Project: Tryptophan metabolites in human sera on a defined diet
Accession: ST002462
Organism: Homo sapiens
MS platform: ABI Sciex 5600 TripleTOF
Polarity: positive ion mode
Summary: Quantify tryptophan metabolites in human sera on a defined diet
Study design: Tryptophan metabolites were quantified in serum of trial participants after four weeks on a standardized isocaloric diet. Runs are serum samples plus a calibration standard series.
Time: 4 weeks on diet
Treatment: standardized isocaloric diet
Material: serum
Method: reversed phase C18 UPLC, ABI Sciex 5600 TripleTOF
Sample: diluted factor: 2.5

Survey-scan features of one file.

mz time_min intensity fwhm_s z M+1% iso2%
85.071 6.06 8.8e1 12 - - -
112.086 6.06 8.6e1 34 - - -
271.082 6.10 9.4e2 9 - - -
119.097 6.10 3.5e2 18 - - -
179.125 6.10 2.5e2 11 - - -
151.091 6.10 2.5e2 9 - - -
81.076 6.10 1.9e2 16 - - -
151.126 6.10 1.8e2 18 - - -
255.151 6.10 1.8e2 7 - - -
83.092 6.10 1.1e2 14 - - -
207.197 6.10 5.8e1 18 - - -
136.125 6.14 1.1e2 39 - - -
212.905 6.14 7.7e1 34 - - -
186.242 6.17 9.4e2 9 1 19 -
242.136 6.17 7.8e2 16 - - -
125.072 6.17 3.3e2 18 - - -
217.883 6.17 2.1e2 11 - - -
243.912 6.17 1.8e2 25 - - -
171.017 6.17 1.6e2 23 - - -
293.892 6.17 1.0e2 18 - - -
79.060 6.17 1.0e2 18 - - -
163.128 6.17 8.9e1 46 - - -
184.905 6.17 8.8e1 9 - - -
185.137 6.17 8.8e1 18 - - -
181.949 6.17 8.7e1 21 - - -
218.048 6.21 5.0e2 21 - - -
130.098 6.21 1.3e2 51 - - -
143.120 6.21 9.2e1 18 - - -
83.055 6.21 7.1e1 64 - - -
74.065 6.21 6.7e1 60 - - -
258.130 6.21 6.6e1 18 - - -
277.246 6.21 6.2e1 18 - - -
91.512 6.25 1.1e2 60 - - -
303.215 6.33 7.7e2 12 - - -
377.262 6.33 7.4e2 14 - - -
171.120 6.33 4.6e2 23 - - -
234.118 6.33 4.2e2 14 - - -
258.917 6.33 2.6e2 57 - - -
165.107 6.33 2.2e2 14 - - -
383.343 6.33 2.0e2 18 - - -
169.103 6.33 1.8e2 30 - - -
223.091 6.33 1.8e2 28 - - -
122.975 6.33 1.7e2 32 - - -
120.091 6.33 1.7e2 16 - - -
221.143 6.33 1.6e2 12 - - -
301.181 6.33 1.5e2 30 - - -
219.923 6.33 1.5e2 21 - - -
230.128 6.33 1.5e2 16 - - -
155.098 6.33 1.3e2 71 - - -
241.912 6.33 1.3e2 21 - - -
118.950 6.33 1.2e2 62 - - -
143.047 6.33 1.1e2 7 - - -
160.112 6.33 1.1e2 21 - - -
185.113 6.33 9.9e1 23 - - -
211.163 6.33 9.7e1 18 - - -
158.097 6.33 9.5e1 57 - - -
81.943 6.33 7.4e1 62 - - -
135.939 6.33 7.1e1 28 - - -
118.974 6.33 6.0e1 16 - - -
157.114 6.33 5.8e1 21 - - -
217.130 6.37 6.8e2 14 - - -
97.974 6.37 5.4e2 46 - - -
137.075 6.37 1.6e2 46 - - -
156.121 6.37 1.0e2 18 - - -
142.101 6.37 1.0e2 32 - - -
124.050 6.37 8.4e1 18 - - -
111.054 6.37 8.1e1 48 - - -
130.077 6.40 1.1e3 9 - - -
236.195 6.40 7.0e2 25 - - -
193.143 6.40 4.9e2 9 - - -
391.333 6.40 4.6e2 37 - - -
215.150 6.40 3.9e2 12 - - -
225.984 6.40 3.7e2 12 - - -
198.171 6.40 3.5e2 9 - - -
209.139 6.40 3.0e2 23 - - -
146.074 6.40 3.0e2 9 - - -
243.152 6.40 2.8e2 18 - - -
260.064 6.40 2.7e2 16 - - -
203.076 6.40 2.7e2 16 - - -
265.137 6.40 2.6e2 12 - - -
110.019 6.40 2.6e2 9 - - -
413.318 6.40 2.5e2 25 - - -
128.084 6.40 2.2e2 7 - - -
225.283 6.40 2.1e2 14 - - -
101.972 6.40 2.0e2 12 - - -
138.069 6.40 2.0e2 9 - - -
195.124 6.40 1.9e2 16 - - -
163.092 6.40 1.9e2 12 - - -
125.997 6.40 1.8e2 14 - - -
196.118 6.40 1.6e2 14 - - -
371.366 6.40 1.6e2 16 - - -
176.991 6.40 1.5e2 18 - - -
198.097 6.40 1.5e2 23 - - -
172.011 6.40 1.5e2 97 - - -
129.983 6.40 1.5e2 21 - - -
139.052 6.40 1.1e2 23 - - -
123.127 6.40 1.0e2 21 - - -
196.909 6.40 9.7e1 30 - - -
102.021 6.40 8.8e1 71 - - -
151.937 6.40 8.6e1 30 - - -
151.043 6.40 8.6e1 12 - - -
314.186 6.40 8.2e1 16 - - -
197.138 6.44 7.6e2 9 - - -
133.942 6.44 9.2e1 21 - - -
267.155 6.44 8.6e1 18 - - -
275.922 6.48 1.4e2 37 - - -
209.964 6.48 8.9e1 16 - - -
211.155 6.52 3.8e2 18 - - -
153.142 6.52 1.4e2 44 - - -
134.084 6.52 1.1e2 37 - - -
218.889 6.52 9.4e1 44 - - -
239.264 6.52 6.3e1 32 - - -
171.014 6.56 2.7e2 7 - - -
153.106 6.56 2.3e2 30 - - -
144.080 6.56 9.0e1 34 - - -
187.980 6.56 8.4e1 32 - - -
161.028 6.59 2.1e2 11 - - -
129.080 6.59 2.0e2 16 - - -
251.156 6.59 1.9e2 30 - - -
116.984 6.59 1.9e2 9 - - -
358.246 6.59 1.9e2 11 - - -
351.349 6.59 1.6e2 25 - - -
147.093 6.59 1.5e2 16 - - -
271.296 6.59 1.3e2 25 - - -
367.344 6.59 1.2e2 21 - - -
275.193 6.59 1.0e2 16 - - -
84.952 6.59 9.8e1 23 - - -
180.119 6.59 9.8e1 30 - - -
104.964 6.59 8.9e1 16 - - -
162.013 6.59 7.5e1 16 - - -
195.086 6.59 6.6e1 23 - - -
108.970 6.59 6.5e1 53 - - -
166.103 6.63 3.7e2 16 - - -
125.107 6.63 1.4e2 18 - - -
191.957 6.63 9.7e1 16 - - -
72.086 6.63 6.1e1 78 - - -
146.074 6.71 3.3e2 16 - - -
330.267 6.71 2.0e2 23 - - -
341.134 6.71 1.9e2 21 - - -
225.133 6.71 1.4e2 14 - - -
113.069 6.71 1.3e2 14 - - -
271.183 6.71 1.3e2 23 - - -
253.209 6.71 1.0e2 41 - - -
173.097 6.75 3.5e2 16 - - -
181.104 6.75 2.4e2 23 - - -
223.118 6.79 6.6e2 9 - - -
175.052 6.79 4.7e2 12 - - -
260.064 6.79 2.5e2 9 - - -
182.107 6.79 8.1e1 14 - - -
156.119 6.79 7.5e1 28 - - -
301.154 6.82 8.9e2 11 - - -
191.961 6.82 1.2e2 12 - - -
185.113 6.82 7.8e1 28 - - -
177.074 6.82 6.1e1 18 - - -
139.125 6.86 1.1e3 9 - - -
138.140 6.86 7.8e2 14 - - -
121.112 6.86 7.6e2 9 - - -
149.109 6.86 5.8e2 9 - - -
167.124 6.86 5.4e2 9 - - -
325.264 6.86 1.1e2 18 - - -
193.987 6.86 1.0e2 11 - - -
97.072 6.86 8.4e1 16 - - -
267.152 6.90 2.6e2 9 - - -
255.152 6.90 1.5e2 11 - - -
128.082 6.90 1.1e2 28 - - -
212.904 6.90 1.1e2 16 - - -
224.092 6.90 7.3e1 14 - - -
148.948 6.90 7.0e1 57 - - -
175.131 6.90 6.8e1 18 - - -
160.979 6.94 8.7e1 21 - - -
68.998 6.94 7.5e1 34 - - -
224.097 6.98 1.6e2 11 - - -
162.014 6.98 1.6e2 28 - - -
185.005 6.98 1.2e2 14 - - -
126.067 6.98 9.7e1 67 - - -
223.156 6.98 9.2e1 30 - - -
273.200 7.02 9.9e2 16 1 15 -
327.269 7.02 9.7e2 11 - - -
241.096 7.02 8.9e2 9 - - -
97.971 7.02 5.7e2 18 - - -
251.214 7.02 2.2e2 18 - - -
275.921 7.02 1.5e2 44 - - -
87.951 7.02 1.2e2 16 - - -
191.957 7.02 1.2e2 23 - - -
116.983 7.02 9.6e1 41 - - -
111.971 7.02 7.3e1 25 - - -
293.890 7.02 6.7e1 18 - - -
393.346 7.02 6.7e1 18 - - -
145.944 7.05 9.1e2 39 1 9 -
126.975 7.05 5.4e2 87 - - -
186.976 7.05 5.0e2 57 - - -
208.966 7.05 4.3e2 48 - - -
190.953 7.05 4.2e2 48 - - -
140.082 7.05 2.2e2 18 - - -
140.001 7.05 2.2e2 11 - - -
149.059 7.05 2.1e2 12 - - -
141.001 7.05 1.9e2 18 - - -
167.934 7.05 1.6e2 25 - - -
225.985 7.05 1.6e2 16 - - -
209.964 7.05 1.5e2 23 - - -
